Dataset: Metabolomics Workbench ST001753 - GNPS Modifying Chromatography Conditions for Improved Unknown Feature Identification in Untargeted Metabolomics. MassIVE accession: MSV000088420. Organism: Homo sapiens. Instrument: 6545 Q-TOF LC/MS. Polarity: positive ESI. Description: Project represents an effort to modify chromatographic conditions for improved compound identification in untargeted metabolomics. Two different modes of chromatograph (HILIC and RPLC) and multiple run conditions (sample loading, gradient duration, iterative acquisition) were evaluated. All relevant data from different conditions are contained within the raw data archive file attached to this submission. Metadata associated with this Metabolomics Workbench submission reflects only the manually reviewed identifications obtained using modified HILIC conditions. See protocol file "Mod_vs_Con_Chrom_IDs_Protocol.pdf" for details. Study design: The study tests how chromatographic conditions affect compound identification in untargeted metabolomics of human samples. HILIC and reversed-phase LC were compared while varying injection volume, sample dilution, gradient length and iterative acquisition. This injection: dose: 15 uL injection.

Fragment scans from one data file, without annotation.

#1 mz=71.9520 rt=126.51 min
44.0504 11 | 55.9343 6 | 55.9582 10 | 56.0486 1 | 71.9518 100

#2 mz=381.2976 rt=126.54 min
73.0394 6 | 85.1002 5 | 143.0782 7 | 158.8844 10 | 187.0600 5 | 192.8688 6 | 196.0386 7 | 204.8712 6 | 209.0790 8 | 215.2182 7 | 217.1916 9 | 230.9581 5 | 238.0852 9 | 244.7937 9 | 265.2697 5 | 300.9778 11 | 307.1521 6 | 381.2961 100

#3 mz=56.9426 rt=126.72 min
41.0378 5 | 42.0102 19 | 56.9421 100

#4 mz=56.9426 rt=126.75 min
41.0384 4 | 56.9414 100

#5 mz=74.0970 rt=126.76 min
44.0504 32 | 46.0657 100 | 74.0968 15

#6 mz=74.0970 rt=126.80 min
44.0500 31 | 46.0656 100 | 74.0967 15

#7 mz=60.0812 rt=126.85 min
43.0181 7 | 44.0502 100 | 45.0577 46 | 60.0816 16

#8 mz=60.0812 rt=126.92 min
44.0501 100 | 45.0575 21 | 60.0820 22

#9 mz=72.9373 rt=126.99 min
41.0382 4 | 44.0143 4 | 44.0490 3 | 45.0341 18 | 55.9345 65 | 72.9370 100

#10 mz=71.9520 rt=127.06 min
42.0350 28 | 44.0502 24 | 55.0545 10 | 55.9348 17 | 55.9566 17 | 56.0486 7 | 57.0579 9 | 71.9516 100

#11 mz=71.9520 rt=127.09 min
40.0237 3 | 42.0333 5 | 44.0494 5 | 55.9344 9 | 55.9575 24 | 56.0499 5 | 56.0730 1 | 56.9656 5 | 57.0575 12 | 71.9523 100

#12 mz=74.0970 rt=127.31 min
44.0500 36 | 45.0576 5 | 46.0656 100 | 74.0965 15

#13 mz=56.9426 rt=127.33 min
55.9348 100 | 56.0498 11 | 56.9421 34 | 56.9643 9

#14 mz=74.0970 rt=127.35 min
44.0499 25 | 45.0576 5 | 46.0655 100 | 74.0967 12

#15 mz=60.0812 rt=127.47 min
43.0188 8 | 44.0499 100 | 45.0578 37 | 60.0810 14

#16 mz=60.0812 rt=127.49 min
43.0189 10 | 44.0501 100 | 45.0578 36 | 60.0813 21

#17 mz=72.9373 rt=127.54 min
45.0343 21 | 55.9346 90 | 72.9371 100

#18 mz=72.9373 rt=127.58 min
41.0393 15 | 45.0336 11 | 55.9347 79 | 72.9371 100

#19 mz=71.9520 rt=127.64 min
40.0186 4 | 42.0348 6 | 44.0501 8 | 44.1766 1 | 55.9342 16 | 55.9557 5 | 56.0057 2 | 56.0485 2 | 56.9638 2 | 57.0573 15 | 71.9517 100

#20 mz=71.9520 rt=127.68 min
41.0400 1 | 42.0339 4 | 44.0500 9 | 55.9348 4 | 55.9572 9 | 56.0355 3 | 56.9657 2 | 57.0552 1 | 70.0644 5 | 71.9519 100

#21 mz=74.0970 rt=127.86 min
44.0500 28 | 46.0654 100 | 74.0965 16

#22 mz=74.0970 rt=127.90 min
44.0498 24 | 46.0655 100 | 74.0965 21

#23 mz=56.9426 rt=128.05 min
41.0398 9 | 56.9424 100

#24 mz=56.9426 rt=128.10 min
41.0388 9 | 56.9424 100

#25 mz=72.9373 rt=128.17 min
45.0343 14 | 55.0543 5 | 55.9346 84 | 72.9370 100

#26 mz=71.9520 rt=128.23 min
42.0339 24 | 44.0501 28 | 55.0536 3 | 55.9346 42 | 55.9567 14 | 57.0573 16 | 57.5421 2 | 70.0657 4 | 71.9516 100

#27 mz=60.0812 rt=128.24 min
44.0498 100 | 45.0576 48 | 60.0806 17

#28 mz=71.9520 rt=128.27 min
40.1977 2 | 40.3576 2 | 42.0350 2 | 44.0499 19 | 71.9518 100

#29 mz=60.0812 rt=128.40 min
43.0182 10 | 43.0292 5 | 44.0501 100 | 45.0577 34 | 60.0810 16

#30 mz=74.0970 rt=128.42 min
44.0502 30 | 45.0581 5 | 46.0656 100 | 74.0965 19

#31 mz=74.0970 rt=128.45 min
44.0501 36 | 46.0657 100 | 74.0967 18

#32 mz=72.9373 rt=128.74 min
41.0399 10 | 42.0341 4 | 43.0181 4 | 44.0502 7 | 45.0341 35 | 46.0648 12 | 55.9347 100 | 72.9370 88

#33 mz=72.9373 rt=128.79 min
41.0385 4 | 43.0182 10 | 44.0498 8 | 45.0342 13 | 46.0657 4 | 55.9347 85 | 56.0226 3 | 58.0413 5 | 72.9371 100

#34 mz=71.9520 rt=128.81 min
40.1026 2 | 42.0342 5 | 44.0497 24 | 55.9344 9 | 56.0485 4 | 57.0552 1 | 71.9518 100

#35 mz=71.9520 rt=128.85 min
42.0342 4 | 44.0503 7 | 55.9343 8 | 55.9577 8 | 70.0656 2 | 71.9517 100

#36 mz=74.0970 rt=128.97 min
44.0500 31 | 46.0656 100 | 74.0968 15

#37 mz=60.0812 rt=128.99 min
43.0180 6 | 44.0499 100 | 45.0578 44 | 60.0812 15

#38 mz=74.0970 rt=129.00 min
44.0502 33 | 45.0578 7 | 46.0656 100 | 74.0967 23

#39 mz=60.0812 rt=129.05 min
42.0344 6 | 44.0501 100 | 45.0577 35 | 60.0807 14

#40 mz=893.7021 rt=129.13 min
43.0535 1 | 46.0663 1 | 189.1628 1 | 261.2231 1 | 462.8071 1 | 597.4883 1 | 639.4744 1 | 740.4402 1 | 774.5250 1 | 893.7017 100

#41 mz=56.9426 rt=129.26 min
41.0384 11 | 56.9423 100

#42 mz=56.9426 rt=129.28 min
55.9347 100 | 55.9954 1 | 56.0493 12 | 56.9422 31 | 56.9646 8 | 57.0394 1

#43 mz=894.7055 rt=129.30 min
90.9765 1 | 165.1239 1 | 319.2223 1 | 320.2204 1 | 566.1292 1 | 614.4679 1 | 652.4194 1 | 728.1915 1 | 863.6750 1 | 878.6432 1 | 892.7822 2 | 894.7049 100

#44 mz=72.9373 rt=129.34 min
41.0385 7 | 43.0187 13 | 45.0339 15 | 55.9345 72 | 72.9372 100

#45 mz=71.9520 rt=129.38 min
42.0332 4 | 43.0537 4 | 44.0496 27 | 55.9573 18 | 56.0492 9 | 71.9520 100

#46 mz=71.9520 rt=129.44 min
40.3879 1 | 43.9520 9 | 55.9340 10 | 55.9573 25 | 56.0494 6 | 56.9639 6 | 71.9520 100

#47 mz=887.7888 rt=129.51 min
258.0786 1 | 261.2272 1 | 573.4852 1 | 575.4947 3 | 576.5052 3 | 589.4614 1 | 600.5132 1 | 627.5327 2 | 703.5003 2 | 731.0562 2 | 802.6688 1 | 823.0005 1 | 825.5907 1 | 841.9731 1 | 842.5354 1 | 856.9845 2 | 857.7141 2 | 887.7879 100

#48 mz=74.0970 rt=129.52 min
44.0499 34 | 46.0655 100 | 74.0964 17

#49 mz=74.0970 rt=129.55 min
44.0503 41 | 45.0579 5 | 46.0656 100 | 74.0969 22

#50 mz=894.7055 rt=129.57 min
40.9612 1 | 135.0814 1 | 575.4911 1 | 680.8470 1 | 766.7189 1 | 781.7048 1 | 894.7062 100

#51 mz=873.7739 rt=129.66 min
263.2366 5 | 575.5020 46 | 576.5059 100 | 577.5101 7 | 599.5016 26 | 600.5056 61 | 601.5082 6 | 856.7441 25 | 873.7715 54

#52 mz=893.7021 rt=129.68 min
107.1448 1 | 795.6188 1 | 893.7020 100

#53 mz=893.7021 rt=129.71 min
358.1634 1 | 770.2366 1 | 830.0839 1 | 893.7013 100

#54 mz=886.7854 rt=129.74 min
184.0713 1 | 564.4369 1 | 575.4987 2 | 576.4888 1 | 589.4796 1 | 595.9315 1 | 599.5016 2 | 600.5054 1 | 613.4739 1 | 624.4197 1 | 627.5281 3 | 703.6736 1 | 764.8049 2 | 794.7129 1 | 829.6052 2 | 851.7662 1 | 855.7413 1 | 886.7842 100

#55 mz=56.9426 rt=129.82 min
43.0174 13 | 55.0196 15 | 56.9416 100

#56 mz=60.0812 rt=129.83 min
44.0499 100 | 45.0579 41 | 60.0805 11

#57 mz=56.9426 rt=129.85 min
55.9349 100 | 56.0493 7 | 56.9415 22 | 56.9654 12 | 56.9895 1 | 57.0535 1

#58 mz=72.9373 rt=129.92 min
44.0129 4 | 44.0506 3 | 45.0340 17 | 55.9346 67 | 72.9372 100

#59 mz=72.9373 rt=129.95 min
41.0389 4 | 42.0335 6 | 43.0180 4 | 43.0383 3 | 44.0497 3 | 45.0349 14 | 55.9344 48 | 72.9372 100

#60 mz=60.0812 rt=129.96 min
43.0182 5 | 44.0500 100 | 45.0578 25 | 60.0820 14

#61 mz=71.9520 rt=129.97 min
42.1161 3 | 44.0489 11 | 55.9348 6 | 55.9571 11 | 56.0491 5 | 71.9516 100

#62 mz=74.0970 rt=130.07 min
44.0500 31 | 45.0578 5 | 46.0656 100 | 74.0964 14

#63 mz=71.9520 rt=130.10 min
40.2419 1 | 42.0342 1 | 44.0493 18 | 44.2036 1 | 55.9338 1 | 55.9570 24 | 56.0494 7 | 71.9521 100

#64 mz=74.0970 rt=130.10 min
44.0501 31 | 46.0656 100 | 74.0964 20

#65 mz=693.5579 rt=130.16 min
46.0656 1 | 57.0706 1 | 95.0864 1 | 203.1739 1 | 325.2143 15 | 326.2191 2 | 369.3535 1 | 616.3909 1 | 693.5565 100

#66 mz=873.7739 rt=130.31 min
261.2203 7 | 263.2381 6 | 573.4855 9 | 574.4890 16 | 575.5015 45 | 576.5065 100 | 577.5117 17 | 578.5193 14 | 599.5031 32 | 600.5062 89 | 601.5082 11 | 856.7442 29 | 857.7418 5 | 873.7720 64

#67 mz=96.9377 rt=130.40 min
43.0188 8 | 44.0513 17 | 55.9450 100 | 69.0687 26

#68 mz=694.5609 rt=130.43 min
94.0735 1 | 97.1019 1 | 127.0876 1 | 130.1554 1 | 135.1123 1 | 149.1309 1 | 184.0725 2 | 233.2224 1 | 325.2113 9 | 326.2133 4 | 327.2218 1 | 396.8923 1 | 593.0296 1 | 600.1015 1 | 618.7919 1 | 663.4605 1 | 664.4532 2 | 694.5606 100

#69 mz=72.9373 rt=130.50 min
41.0391 17 | 43.0181 15 | 45.0342 15 | 55.9347 100 | 72.9368 96

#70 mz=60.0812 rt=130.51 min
43.0181 7 | 44.0502 100 | 45.0579 42 | 60.0811 14

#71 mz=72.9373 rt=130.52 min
43.0178 5 | 44.0497 11 | 45.0337 12 | 55.9346 83 | 72.9370 100

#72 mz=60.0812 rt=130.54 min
44.0501 100 | 45.0581 29 | 60.0807 10

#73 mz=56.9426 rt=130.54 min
55.9348 100 | 56.9414 25 | 56.9648 13 | 57.0531 2

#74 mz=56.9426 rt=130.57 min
55.9348 100 | 56.0500 8 | 56.9423 49 | 56.9645 11
